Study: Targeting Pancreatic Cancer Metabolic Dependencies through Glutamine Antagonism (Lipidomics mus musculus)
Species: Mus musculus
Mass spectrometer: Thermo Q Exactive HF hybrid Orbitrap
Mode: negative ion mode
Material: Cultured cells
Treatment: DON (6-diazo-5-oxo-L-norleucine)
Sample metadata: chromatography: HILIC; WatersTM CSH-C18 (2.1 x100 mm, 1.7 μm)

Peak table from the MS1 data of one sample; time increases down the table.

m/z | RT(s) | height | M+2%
791.408 | 1139 | 6.2e3 | -
613.397 | 1139 | 6.1e3 | -
483.275 | 1139 | 5.2e3 | -
496.103 | 1140 | 2.0e4 | -
1043.855 | 1140 | 1.6e4 | -
378.153 | 1140 | 1.5e4 | -
1109.860 | 1140 | 1.2e4 | -
452.107 | 1140 | 1.0e4 | -
487.285 | 1140 | 9.6e3 | -
428.338 | 1140 | 9.2e3 | -
1120.871 | 1140 | 8.2e3 | -
353.232 | 1140 | 7.9e3 | -
422.932 | 1141 | 2.3e4 | -
408.916 | 1143 | 1.2e4 | -
1102.881 | 1143 | 7.3e3 | -
683.945 | 1144 | 6.0e3 | -
395.125 | 1145 | 6.9e3 | -
379.109 | 1148 | 5.6e3 | -
411.063 | 1149 | 1.2e4 | -
397.235 | 1149 | 8.9e3 | -
381.110 | 1149 | 7.8e3 | -
402.225 | 1149 | 7.6e3 | -
399.250 | 1149 | 7.3e3 | -
400.246 | 1149 | 7.3e3 | -
400.209 | 1149 | 7.1e3 | -
375.250 | 1149 | 7.0e3 | -
381.204 | 1149 | 6.8e3 | -
384.214 | 1149 | 6.8e3 | -
366.204 | 1149 | 6.7e3 | -
375.063 | 1149 | 6.6e3 | -
414.225 | 1149 | 6.6e3 | -
441.261 | 1149 | 6.3e3 | -
358.199 | 1149 | 6.3e3 | -
398.230 | 1149 | 6.3e3 | -
412.246 | 1149 | 5.9e3 | -
352.188 | 1149 | 5.7e3 | -
428.241 | 1149 | 5.6e3 | -
503.089 | 1149 | 5.4e3 | -
368.219 | 1149 | 5.4e3 | -
351.193 | 1149 | 5.3e3 | -
424.246 | 1149 | 5.2e3 | -
458.251 | 1149 | 5.2e3 | -
416.241 | 1149 | 5.2e3 | -
361.235 | 1151 | 8.1e3 | -
395.194 | 1151 | 6.6e3 | -
356.220 | 1151 | 6.5e3 | -
443.277 | 1151 | 6.4e3 | -
398.194 | 1151 | 6.4e3 | -
377.219 | 1151 | 6.2e3 | -
387.251 | 1151 | 6.2e3 | -
367.198 | 1151 | 5.9e3 | -
429.261 | 1151 | 5.8e3 | -
386.219 | 1151 | 5.7e3 | -
358.188 | 1151 | 5.4e3 | -
380.257 | 1151 | 5.4e3 | -
397.209 | 1151 | 5.2e3 | -
390.907 | 1152 | 4.8e4 | -
414.944 | 1152 | 3.8e4 | -
380.885 | 1152 | 1.3e4 | -
372.933 | 1152 | 1.2e4 | -
351.203 | 1152 | 6.9e3 | -
367.234 | 1152 | 6.8e3 | -
363.203 | 1152 | 6.4e3 | -
361.187 | 1152 | 6.3e3 | -
365.219 | 1152 | 6.1e3 | -
373.198 | 1152 | 5.8e3 | -
392.230 | 1152 | 5.6e3 | -
377.230 | 1152 | 5.5e3 | -
365.182 | 1152 | 5.5e3 | -
385.191 | 1152 | 5.5e3 | -
378.214 | 1152 | 5.4e3 | -
420.236 | 1152 | 5.4e3 | -
365.884 | 1153 | 7.7e3 | -
351.239 | 1153 | 5.9e3 | -
381.178 | 1153 | 5.3e3 | -
367.162 | 1153 | 5.3e3 | -
466.817 | 1155 | 2.3e4 | -
373.986 | 1155 | 1.2e4 | -
359.970 | 1155 | 9.9e3 | -
420.028 | 1155 | 8.7e3 | -
354.062 | 1156 | 1.2e4 | -
423.147 | 1156 | 7.5e3 | -
455.173 | 1156 | 7.4e3 | -
410.151 | 1156 | 6.7e3 | -
366.870 | 1158 | 1.4e4 | -
371.115 | 1158 | 1.1e4 | -
411.147 | 1158 | 1.0e4 | -
367.084 | 1158 | 7.3e3 | -
425.081 | 1158 | 6.8e3 | -
424.167 | 1158 | 6.0e3 | -
353.069 | 1158 | 5.7e3 | -
351.089 | 1158 | 5.6e3 | -
456.193 | 1158 | 5.5e3 | -
424.131 | 1158 | 5.3e3 | -
416.970 | 1159 | 1.2e4 | -
382.120 | 1159 | 1.2e4 | -
369.100 | 1159 | 1.0e4 | -
383.116 | 1159 | 1.0e4 | -
413.127 | 1159 | 9.7e3 | -
356.068 | 1159 | 8.2e3 | -
399.111 | 1159 | 7.2e3 | -
370.096 | 1159 | 7.2e3 | -
396.099 | 1159 | 6.6e3 | -
357.240 | 1159 | 6.5e3 | -
385.095 | 1159 | 6.5e3 | -
445.001 | 1159 | 5.8e3 | -
372.214 | 1159 | 5.8e3 | -
420.977 | 1159 | 5.5e3 | -
432.977 | 1159 | 5.4e3 | -
361.927 | 1160 | 1.6e4 | -
535.889 | 1160 | 9.7e3 | -
401.958 | 1160 | 9.6e3 | -
359.912 | 1160 | 9.0e3 | -
411.110 | 1160 | 7.2e3 | -
355.073 | 1160 | 6.8e3 | -
460.188 | 1160 | 6.1e3 | -
413.959 | 1160 | 6.1e3 | -
445.985 | 1160 | 6.0e3 | -
429.006 | 1160 | 5.9e3 | -
372.943 | 1160 | 5.7e3 | -
433.000 | 1160 | 5.3e3 | -
415.974 | 1161 | 1.3e4 | -
378.942 | 1161 | 1.2e4 | -
482.789 | 1161 | 1.1e4 | -
1015.917 | 1161 | 9.0e3 | -
849.931 | 1161 | 8.4e3 | -
683.945 | 1161 | 7.4e3 | -
364.799 | 1161 | 7.4e3 | -
373.927 | 1161 | 7.0e3 | -
357.932 | 1161 | 6.9e3 | -
402.990 | 1161 | 6.8e3 | -
350.896 | 1161 | 6.4e3 | -
554.719 | 1161 | 6.1e3 | -
371.948 | 1161 | 6.0e3 | -
380.794 | 1161 | 5.7e3 | -
402.122 | 1161 | 5.4e3 | -
382.096 | 1161 | 5.3e3 | -
357.052 | 1161 | 5.1e3 | -
408.789 | 1163 | 2.7e4 | -
453.787 | 1163 | 1.4e4 | -
405.953 | 1163 | 1.3e4 | -
424.784 | 1163 | 1.1e4 | -
535.925 | 1163 | 1.1e4 | -
433.985 | 1163 | 1.1e4 | -
374.000 | 1163 | 1.0e4 | -
478.867 | 1163 | 9.5e3 | -
448.001 | 1163 | 9.0e3 | -
390.979 | 1163 | 8.9e3 | -
430.141 | 1163 | 8.3e3 | -
374.959 | 1163 | 8.2e3 | -
371.984 | 1163 | 6.9e3 | -
446.021 | 1163 | 6.8e3 | -
388.107 | 1163 | 6.7e3 | -
359.092 | 1163 | 6.2e3 | -
373.108 | 1163 | 6.1e3 | -
798.931 | 1163 | 5.7e3 | -
370.964 | 1163 | 5.6e3 | -
374.922 | 1163 | 5.6e3 | -
357.969 | 1163 | 5.4e3 | -
359.948 | 1164 | 3.5e4 | -
361.964 | 1164 | 2.7e4 | -
420.006 | 1164 | 2.0e4 | -
417.990 | 1164 | 1.3e4 | -
391.938 | 1164 | 1.2e4 | -
360.932 | 1164 | 1.1e4 | -
387.943 | 1164 | 1.0e4 | -
388.975 | 1164 | 9.6e3 | -
387.111 | 1164 | 9.5e3 | -
384.112 | 1164 | 8.7e3 | -
388.016 | 1164 | 8.3e3 | -
359.984 | 1164 | 7.5e3 | -
505.878 | 1164 | 7.4e3 | -
431.969 | 1164 | 7.0e3 | -
402.954 | 1164 | 6.7e3 | -
453.157 | 1164 | 6.5e3 | -
418.985 | 1164 | 6.2e3 | -
386.091 | 1164 | 6.1e3 | -
390.954 | 1164 | 5.9e3 | -
375.111 | 1164 | 5.8e3 | -
444.005 | 1164 | 5.8e3 | -
400.106 | 1164 | 5.6e3 | -
457.984 | 1164 | 5.1e3 | -
404.010 | 1165 | 4.8e4 | -
375.979 | 1165 | 4.3e4 | -
391.974 | 1165 | 4.2e4 | -
377.958 | 1165 | 3.7e4 | -
405.990 | 1165 | 2.5e4 | -
387.979 | 1165 | 2.4e4 | -
403.974 | 1165 | 2.2e4 | -
356.105 | 1165 | 2.1e4 | -
400.131 | 1165 | 1.7e4 | -
401.995 | 1165 | 1.7e4 | 49
386.115 | 1165 | 1.5e4 | -
370.120 | 1165 | 1.5e4 | -
388.131 | 1165 | 1.4e4 | -
373.964 | 1165 | 1.4e4 | -
414.147 | 1165 | 1.4e4 | -
378.123 | 1165 | 1.4e4 | -
384.136 | 1165 | 1.4e4 | -
372.100 | 1165 | 1.4e4 | -
354.089 | 1165 | 1.3e4 | -
412.131 | 1165 | 1.3e4 | -
373.120 | 1165 | 1.3e4 | -
358.084 | 1165 | 1.3e4 | -
358.120 | 1165 | 1.3e4 | -
385.131 | 1165 | 1.2e4 | -
360.112 | 1165 | 1.2e4 | -
428.162 | 1165 | 1.2e4 | -
387.963 | 1165 | 1.2e4 | -
449.008 | 1165 | 1.2e4 | -
430.985 | 1165 | 1.2e4 | -
436.000 | 1165 | 1.1e4 | -
374.115 | 1165 | 1.1e4 | -
418.998 | 1165 | 1.1e4 | -
360.100 | 1165 | 1.1e4 | -
355.121 | 1165 | 1.1e4 | -
426.147 | 1165 | 1.1e4 | -
406.011 | 1165 | 1.1e4 | -
371.104 | 1165 | 1.1e4 | -
416.126 | 1165 | 1.1e4 | -
357.100 | 1165 | 1.0e4 | -
368.105 | 1165 | 1.0e4 | -
377.922 | 1165 | 1.0e4 | -
384.100 | 1165 | 1.0e4 | -
419.969 | 1165 | 1.0e4 | -
450.016 | 1165 | 1.0e4 | -
388.962 | 1165 | 1.0e4 | -
415.142 | 1165 | 1.0e4 | -
402.147 | 1165 | 1.0e4 | -
442.178 | 1165 | 9.9e3 | -
357.089 | 1165 | 9.9e3 | -
393.954 | 1165 | 9.8e3 | -
402.031 | 1165 | 9.8e3 | -
381.100 | 1165 | 9.7e3 | -
375.963 | 1165 | 9.7e3 | -
373.947 | 1165 | 9.6e3 | -
418.026 | 1165 | 9.6e3 | -
401.126 | 1165 | 9.6e3 | -
444.157 | 1165 | 9.5e3 | -
385.120 | 1165 | 9.4e3 | -
549.941 | 1165 | 9.4e3 | -
374.947 | 1165 | 9.3e3 | -
356.081 | 1165 | 9.2e3 | -
425.162 | 1165 | 9.2e3 | -
402.110 | 1165 | 9.1e3 | -
355.084 | 1165 | 9.1e3 | -
397.131 | 1165 | 9.1e3 | -
416.162 | 1165 | 9.0e3 | -
440.162 | 1165 | 8.9e3 | -
388.000 | 1165 | 8.9e3 | -
358.097 | 1165 | 8.8e3 | -
373.095 | 1165 | 8.7e3 | -
354.125 | 1165 | 8.6e3 | -
523.889 | 1165 | 8.5e3 | -
360.956 | 1165 | 8.4e3 | -
376.131 | 1165 | 8.1e3 | -
427.142 | 1165 | 8.0e3 | -
410.789 | 1165 | 8.0e3 | -
393.974 | 1165 | 7.9e3 | -
385.964 | 1165 | 7.9e3 | -
358.927 | 1165 | 7.8e3 | -
429.157 | 1165 | 7.8e3 | -
421.985 | 1165 | 7.7e3 | -
372.112 | 1165 | 7.7e3 | -
432.157 | 1165 | 7.5e3 | -
368.068 | 1165 | 7.5e3 | -
355.097 | 1165 | 7.4e3 | -
389.127 | 1165 | 7.3e3 | -
441.157 | 1165 | 7.3e3 | -
383.104 | 1165 | 7.3e3 | -
443.021 | 1165 | 7.2e3 | -
448.037 | 1165 | 7.2e3 | -
362.115 | 1165 | 7.0e3 | -
486.204 | 1165 | 6.9e3 | -
537.926 | 1165 | 6.9e3 | -
366.089 | 1165 | 6.8e3 | -
443.173 | 1165 | 6.8e3 | -
407.969 | 1165 | 6.8e3 | -
521.909 | 1165 | 6.7e3 | -
446.173 | 1165 | 6.6e3 | -
462.016 | 1165 | 6.6e3 | -
418.142 | 1165 | 6.6e3 | -
425.126 | 1165 | 6.5e3 | -
434.021 | 1165 | 6.5e3 | -
398.127 | 1165 | 6.5e3 | -
360.136 | 1165 | 6.5e3 | -
446.993 | 1165 | 6.4e3 | -
406.949 | 1165 | 6.4e3 | -
414.991 | 1165 | 6.2e3 | -
445.152 | 1165 | 6.1e3 | -
374.971 | 1165 | 6.0e3 | -
352.073 | 1165 | 5.9e3 | -
417.006 | 1165 | 5.8e3 | -
376.963 | 1165 | 5.8e3 | -
403.166 | 1165 | 5.7e3 | -
421.001 | 1165 | 5.7e3 | -
363.907 | 1165 | 5.7e3 | -
457.152 | 1165 | 5.6e3 | -
371.079 | 1165 | 5.5e3 | -
472.000 | 1165 | 5.4e3 | -
394.119 | 1165 | 5.3e3 | -
382.084 | 1165 | 5.3e3 | -
361.120 | 1167 | 3.1e4 | -
359.104 | 1167 | 2.0e4 | -
377.115 | 1167 | 1.9e4 | -
352.854 | 1167 | 1.8e4 | -
363.099 | 1167 | 1.6e4 | -
358.917 | 1167 | 1.5e4 | -
362.128 | 1167 | 1.5e4 | -
363.943 | 1167 | 1.4e4 | -
434.993 | 1167 | 1.4e4 | -
391.131 | 1167 | 1.3e4 | -
375.136 | 1167 | 1.3e4 | -
398.115 | 1167 | 1.2e4 | -
372.136 | 1167 | 1.2e4 | -
405.146 | 1167 | 1.2e4 | -
375.099 | 1167 | 1.2e4 | -
364.107 | 1167 | 1.2e4 | -
379.959 | 1167 | 1.1e4 | -
377.139 | 1167 | 1.0e4 | -
484.790 | 1167 | 1.0e4 | -
389.115 | 1167 | 1.0e4 | -
403.131 | 1167 | 1.0e4 | -
398.152 | 1167 | 9.7e3 | -
370.084 | 1167 | 9.1e3 | -
387.136 | 1167 | 8.9e3 | -
399.147 | 1167 | 8.9e3 | -
396.136 | 1167 | 8.8e3 | -
377.979 | 1167 | 8.6e3 | -
387.147 | 1167 | 8.6e3 | -
404.126 | 1167 | 8.3e3 | -
430.178 | 1167 | 8.3e3 | -
369.089 | 1167 | 7.9e3 | -
352.110 | 1167 | 7.7e3 | -
389.151 | 1167 | 7.7e3 | -
414.110 | 1167 | 7.5e3 | -
419.162 | 1167 | 7.5e3 | -
400.095 | 1167 | 7.3e3 | -
401.115 | 1167 | 7.2e3 | -
388.095 | 1167 | 7.1e3 | -
431.162 | 1167 | 7.0e3 | -
449.172 | 1167 | 6.8e3 | -
371.068 | 1167 | 6.8e3 | -
433.141 | 1167 | 6.7e3 | -
498.784 | 1167 | 6.5e3 | -
357.125 | 1167 | 6.4e3 | -
386.079 | 1167 | 5.9e3 | -
379.938 | 1167 | 5.9e3 | -
435.157 | 1167 | 5.2e3 | -
401.163 | 1168 | 3.0e4 | -
429.195 | 1168 | 1.9e4 | -
361.084 | 1168 | 1.2e4 | -
373.084 | 1168 | 9.8e3 | -
405.110 | 1168 | 8.2e3 | -
421.142 | 1168 | 8.2e3 | -
362.091 | 1168 | 7.7e3 | -
363.063 | 1168 | 6.6e3 | -
391.094 | 1168 | 6.0e3 | -
353.219 | 1169 | 1.6e4 | -
397.245 | 1169 | 9.9e3 | -
377.182 | 1171 | 3.1e4 | -
351.167 | 1171 | 3.1e4 | -
363.167 | 1171 | 2.9e4 | -
365.182 | 1171 | 2.7e4 | -
361.151 | 1171 | 2.4e4 | -
351.239 | 1171 | 2.4e4 | -
391.198 | 1171 | 2.4e4 | -
363.239 | 1171 | 2.3e4 | -
379.198 | 1171 | 2.3e4 | -
353.182 | 1171 | 2.3e4 | -
365.218 | 1171 | 2.3e4 | -
379.162 | 1171 | 2.2e4 | -
375.167 | 1171 | 2.2e4 | -
367.198 | 1171 | 2.1e4 | -
378.214 | 1171 | 2.0e4 | -
360.167 | 1171 | 2.0e4 | -
405.177 | 1171 | 2.0e4 | -
393.177 | 1171 | 2.0e4 | -
367.161 | 1171 | 2.0e4 | -
377.146 | 1171 | 1.9e4 | -
364.198 | 1171 | 1.9e4 | -
391.162 | 1171 | 1.9e4 | -
395.193 | 1171 | 1.8e4 | -
395.229 | 1171 | 1.8e4 | -
367.234 | 1171 | 1.8e4 | -
381.214 | 1171 | 1.8e4 | -
381.177 | 1171 | 1.8e4 | -
421.209 | 1171 | 1.8e4 | -
359.135 | 1171 | 1.7e4 | -
409.209 | 1171 | 1.7e4 | -
438.199 | 1171 | 1.7e4 | -
422.204 | 1171 | 1.7e4 | -
424.220 | 1171 | 1.7e4 | -
436.219 | 1171 | 1.7e4 | -
365.146 | 1171 | 1.6e4 | -
381.250 | 1171 | 1.6e4 | -
419.193 | 1171 | 1.6e4 | -
423.188 | 1171 | 1.6e4 | -
403.198 | 1171 | 1.6e4 | -
408.224 | 1171 | 1.5e4 | -
